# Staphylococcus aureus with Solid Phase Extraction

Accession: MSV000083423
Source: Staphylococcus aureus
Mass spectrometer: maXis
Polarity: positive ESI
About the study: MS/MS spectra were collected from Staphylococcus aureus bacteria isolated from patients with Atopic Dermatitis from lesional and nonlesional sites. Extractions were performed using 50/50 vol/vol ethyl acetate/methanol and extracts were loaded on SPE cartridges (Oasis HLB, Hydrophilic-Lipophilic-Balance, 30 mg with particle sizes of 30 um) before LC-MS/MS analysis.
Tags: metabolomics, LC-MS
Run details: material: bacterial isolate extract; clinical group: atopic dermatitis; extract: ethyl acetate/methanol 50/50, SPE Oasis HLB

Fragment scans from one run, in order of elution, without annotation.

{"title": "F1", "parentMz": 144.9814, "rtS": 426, "peaks": [[121.9662,100],[144.9833,94]]}

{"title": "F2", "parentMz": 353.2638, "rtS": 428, "peaks": [[331.3049,100],[313.2887,77],[332.3076,45],[101.0564,40],[195.0970,38],[245.0340,30],[338.3132,27],[111.1096,26],[230.1452,26],[147.0213,24]]}

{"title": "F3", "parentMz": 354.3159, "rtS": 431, "peaks": [[331.2992,100],[230.1344,99],[354.3170,97],[132.1000,85],[327.1342,81],[147.0778,69],[313.2854,66],[352.2824,65],[293.2648,64],[332.9782,64]]}

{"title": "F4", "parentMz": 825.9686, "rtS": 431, "peaks": [[263.9106,100],[357.9081,93],[438.2159,87],[693.9435,84],[432.9248,78],[563.9072,78],[498.2777,76],[824.4203,75],[523.4313,73],[362.9156,70]]}

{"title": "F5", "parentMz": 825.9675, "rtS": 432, "peaks": [[825.9623,100],[266.8806,35],[187.0147,28],[497.2901,23],[561.9327,21],[469.9095,17],[790.1602,16],[823.4831,15],[693.9571,15],[250.8934,14]]}

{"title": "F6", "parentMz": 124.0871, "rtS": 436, "peaks": [[124.0848,100],[123.0813,11],[123.9645,10]]}

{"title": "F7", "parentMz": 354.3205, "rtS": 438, "peaks": [[331.2986,100],[313.2887,46],[295.1184,22],[332.3094,19],[352.2604,16],[226.0525,15],[349.3106,13]]}

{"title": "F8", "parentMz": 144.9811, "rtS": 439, "peaks": [[144.9789,100],[121.9656,65],[103.9551,15],[103.9364,7]]}

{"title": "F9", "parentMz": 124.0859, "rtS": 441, "peaks": [[124.0855,100],[115.9636,6]]}

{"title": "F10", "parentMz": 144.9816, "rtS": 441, "peaks": [[144.9791,100],[121.9646,100],[131.9551,11],[103.9537,7]]}

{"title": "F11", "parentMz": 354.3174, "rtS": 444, "peaks": [[354.3123,100],[331.3006,49],[313.2961,30],[314.2950,22],[244.2131,11],[150.8504,11],[270.0739,10],[294.1413,10],[255.1307,10],[349.3145,10]]}

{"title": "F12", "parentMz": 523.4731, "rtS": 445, "peaks": [[523.4702,100],[469.0917,11],[495.8316,8],[95.0755,7],[520.2919,6],[128.9377,6],[423.1890,5],[467.2946,5],[363.3860,3],[205.9102,3]]}

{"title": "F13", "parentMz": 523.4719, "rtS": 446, "peaks": [[396.9657,100],[95.0845,95],[307.1366,84],[479.0705,66],[477.9728,56],[521.2783,56]]}

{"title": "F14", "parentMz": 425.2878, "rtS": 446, "peaks": [[425.2851,100],[256.8170,20],[228.9418,13],[301.1219,9]]}

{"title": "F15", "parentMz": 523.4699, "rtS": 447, "peaks": [[523.4659,100],[244.1654,12],[389.2500,10],[237.1157,9],[167.0343,7],[111.1138,7],[475.1889,6],[207.2149,6]]}

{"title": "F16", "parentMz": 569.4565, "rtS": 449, "peaks": [[569.4594,100],[368.3474,96],[311.2977,45],[369.3407,43],[395.3702,31],[368.3134,17],[123.1176,16],[566.5665,15],[328.3435,15],[299.2587,15]]}

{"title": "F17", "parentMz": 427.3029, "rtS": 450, "peaks": [[427.2995,100],[222.9713,21],[300.2474,21],[207.1953,18],[425.1693,16],[224.9371,15],[184.9333,14],[407.3556,14],[392.3326,13],[425.1169,11]]}

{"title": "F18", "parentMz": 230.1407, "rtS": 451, "peaks": [[230.1371,100],[97.0636,15],[184.8907,14],[190.9661,14]]}

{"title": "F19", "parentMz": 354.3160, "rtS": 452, "peaks": [[331.3018,100],[354.3210,76],[332.2965,38],[117.0754,24],[158.9871,24],[313.2827,24],[251.2747,18],[147.0786,17],[95.0079,15],[329.2860,14]]}

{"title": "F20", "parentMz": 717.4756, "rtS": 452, "peaks": [[195.0029,100],[717.4694,72],[523.4667,46],[524.4721,22],[545.4440,14],[196.0083,13],[109.1049,10],[714.4995,9],[401.2136,9],[197.0014,9]]}

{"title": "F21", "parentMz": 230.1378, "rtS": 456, "peaks": [[230.1382,100],[189.1207,33],[124.0870,20],[171.9782,5]]}

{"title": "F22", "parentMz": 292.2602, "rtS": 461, "peaks": [[292.2591,100],[290.1411,14],[180.9678,5]]}

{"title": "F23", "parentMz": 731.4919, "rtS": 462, "peaks": [[195.0022,100],[196.0009,22],[538.5073,21],[210.9742,18],[81.0696,16],[485.8832,11],[559.3043,11],[559.4579,9],[537.5143,8],[252.8849,8]]}

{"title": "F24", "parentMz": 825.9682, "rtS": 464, "peaks": [[825.9708,100],[245.8950,22],[693.9035,16],[539.9357,16],[176.0331,14],[465.2945,14],[471.9092,14],[198.9712,13],[248.9087,13],[472.9338,12]]}

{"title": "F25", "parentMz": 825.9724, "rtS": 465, "peaks": [[825.9641,100],[695.9431,25],[693.9475,24],[599.8227,24],[265.9045,23],[739.4543,18],[355.9116,18],[470.9160,17],[443.2405,17],[357.8882,15]]}

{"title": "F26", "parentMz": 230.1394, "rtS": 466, "peaks": [[230.1375,100],[229.1413,12]]}

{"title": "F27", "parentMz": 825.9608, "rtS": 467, "peaks": [[825.9628,100],[581.9229,24],[405.9115,16],[767.4377,16],[823.5595,16],[697.5269,14],[659.3707,14],[184.8880,13],[463.1954,13],[693.9562,13]]}

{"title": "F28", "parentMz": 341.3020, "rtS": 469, "peaks": [[341.3029,100],[339.3456,11],[95.0739,9],[238.1356,7],[303.2820,6],[339.2383,6],[283.0297,5]]}

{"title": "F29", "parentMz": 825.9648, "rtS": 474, "peaks": [[825.9575,100],[245.8869,29],[274.9312,23],[462.0207,18],[475.9274,16],[236.9628,16],[263.8969,15],[369.2706,14],[306.0512,13],[622.7661,13]]}

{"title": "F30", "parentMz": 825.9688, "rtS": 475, "peaks": [[825.9775,100],[245.8992,24],[524.4773,19],[823.5388,18],[205.0939,17],[797.4708,17],[768.4968,16],[246.9266,14],[581.9436,13],[248.9024,13]]}

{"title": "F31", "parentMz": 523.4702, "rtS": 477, "peaks": [[523.4683,100],[101.0988,19],[503.0732,15],[109.0993,15],[291.1606,13],[364.9893,12],[453.2597,12],[503.3025,11],[420.4104,6],[309.1059,4]]}

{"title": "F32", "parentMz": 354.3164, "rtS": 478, "peaks": [[331.2997,100],[354.3148,51],[332.3058,35],[230.1423,26],[313.2875,25],[222.0370,20],[148.0824,18],[99.1182,18],[137.0625,17],[295.2596,17]]}

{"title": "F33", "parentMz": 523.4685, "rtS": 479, "peaks": [[523.4623,100],[99.0825,17],[254.0939,11],[266.9097,9],[420.9854,8],[405.2560,8],[381.2997,5]]}

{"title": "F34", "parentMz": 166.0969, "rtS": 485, "peaks": [[166.0991,100],[139.0410,19],[124.0920,4]]}

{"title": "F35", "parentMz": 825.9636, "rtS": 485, "peaks": [[245.8701,100],[198.9715,98],[480.1330,97],[202.8617,89],[458.6827,86],[264.8786,78],[306.8767,70],[412.8095,69],[551.4963,69],[782.4042,67]]}

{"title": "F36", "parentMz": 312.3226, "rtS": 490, "peaks": [[312.3209,100],[270.2803,23],[271.2787,19],[145.0482,16],[219.2107,12],[310.1301,9],[310.3132,7]]}

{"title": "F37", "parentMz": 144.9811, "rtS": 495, "peaks": [[144.9805,100],[121.9645,88],[103.9564,20],[85.0412,9],[103.9423,9],[131.9471,6],[121.9339,5]]}

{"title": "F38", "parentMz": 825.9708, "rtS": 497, "peaks": [[825.9594,100],[256.8231,29],[693.9465,27],[823.5281,21],[286.9044,19],[190.9996,19],[119.0930,18],[265.9003,18],[423.1874,18],[212.9066,17]]}

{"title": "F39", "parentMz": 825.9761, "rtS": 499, "peaks": [[693.9612,100],[247.8927,91],[377.9084,56],[293.8903,51],[406.9756,48],[287.2081,46],[583.9603,46],[335.9113,42],[383.9487,41],[248.9002,38]]}

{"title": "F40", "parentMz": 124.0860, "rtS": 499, "peaks": [[124.0873,100],[123.0903,12],[124.2056,1]]}

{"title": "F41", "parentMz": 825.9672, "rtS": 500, "peaks": [[825.9612,100],[581.9470,24],[489.9356,18],[495.3705,17],[763.5009,17],[275.8934,16],[284.8056,15],[299.9181,15],[117.0892,15],[319.9503,15]]}

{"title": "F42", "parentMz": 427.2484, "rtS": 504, "peaks": [[179.0009,100],[265.0684,94],[194.9987,74],[210.9892,73],[180.9772,59],[180.0026,48],[266.2147,45],[232.9822,38],[190.9030,37],[247.0557,36]]}

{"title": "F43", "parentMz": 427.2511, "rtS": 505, "peaks": [[427.2492,100],[247.0120,30],[247.0582,19],[265.0688,17],[178.9963,16],[219.0489,16],[197.0131,13],[229.0064,13],[212.9828,12],[141.9850,12]]}

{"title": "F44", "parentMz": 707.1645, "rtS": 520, "peaks": [[707.1613,100],[299.0633,21],[357.0686,20],[225.2305,16],[374.1111,15],[101.0385,15],[430.0898,15],[87.0465,13],[355.0729,13],[395.2611,11]]}

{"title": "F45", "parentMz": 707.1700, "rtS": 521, "peaks": [[707.1659,100],[537.4795,19],[431.0817,11],[270.0023,11],[665.4195,11],[704.4451,9],[357.0638,9],[434.0751,9],[668.8123,9],[117.0878,8]]}

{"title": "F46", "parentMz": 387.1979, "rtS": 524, "peaks": [[387.2024,100],[385.2597,17],[385.2300,13],[385.1653,5]]}

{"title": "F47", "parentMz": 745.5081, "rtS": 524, "peaks": [[195.0050,100],[551.4967,14],[196.0059,12],[553.5125,10],[417.2507,8],[552.4929,8],[415.2035,7],[552.5176,7],[109.1020,6],[591.5052,5]]}

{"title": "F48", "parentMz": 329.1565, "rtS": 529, "peaks": [[329.1557,100],[226.2249,24],[177.0867,19],[245.0411,10]]}

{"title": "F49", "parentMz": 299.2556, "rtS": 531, "peaks": [[299.2521,100],[162.9071,17],[89.0593,14],[281.0378,12],[257.0646,8],[243.1772,6],[257.2126,3]]}

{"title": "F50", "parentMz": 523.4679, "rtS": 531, "peaks": [[523.4637,100],[203.1811,16],[381.2939,15],[95.0748,15],[295.1902,13],[448.2916,13],[137.1351,12],[393.3389,12],[223.1682,10],[503.3207,9]]}

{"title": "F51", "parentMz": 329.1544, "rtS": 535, "peaks": [[329.1572,100],[162.8874,15],[111.0027,10],[283.8931,5]]}

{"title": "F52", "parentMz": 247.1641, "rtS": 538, "peaks": [[124.0867,100],[150.0929,19],[165.1063,19],[190.1166,17]]}

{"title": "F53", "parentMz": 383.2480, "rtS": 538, "peaks": [[342.2208,100],[315.2077,25],[315.2302,20],[344.2213,20],[259.1513,17],[316.2202,17],[343.1987,14],[95.0838,13],[96.9190,13],[337.1684,12]]}

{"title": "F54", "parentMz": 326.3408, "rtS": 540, "peaks": [[326.3413,100],[270.2836,13],[134.1004,12],[109.1014,9],[324.1137,7],[241.2092,2]]}

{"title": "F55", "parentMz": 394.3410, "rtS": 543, "peaks": [[394.3455,100],[253.1063,10],[199.0259,8],[323.2632,7],[282.2173,4]]}

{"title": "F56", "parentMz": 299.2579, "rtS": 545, "peaks": [[165.1676,100],[263.1365,90],[184.8814,87]]}

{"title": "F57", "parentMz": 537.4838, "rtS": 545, "peaks": [[537.4850,100],[299.3096,35],[300.3123,19],[282.2627,18],[125.1221,18],[282.2836,17],[279.1167,16],[163.1086,16],[445.1022,13],[281.2888,13]]}

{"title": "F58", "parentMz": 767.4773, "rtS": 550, "peaks": [[767.4821,100],[198.9732,26],[475.2357,10],[423.2250,7],[752.5864,7],[214.9904,6],[257.0163,6],[678.4282,6],[245.1431,6],[591.4739,6]]}

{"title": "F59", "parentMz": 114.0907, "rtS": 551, "peaks": [[114.0926,100],[114.0526,13],[114.0298,12]]}

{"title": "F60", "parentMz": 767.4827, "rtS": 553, "peaks": [[767.4933,100],[198.9704,44],[215.1574,14],[299.2577,13],[102.1317,13],[315.2505,10],[165.0809,10],[199.9807,10],[765.6053,9],[475.2144,9]]}
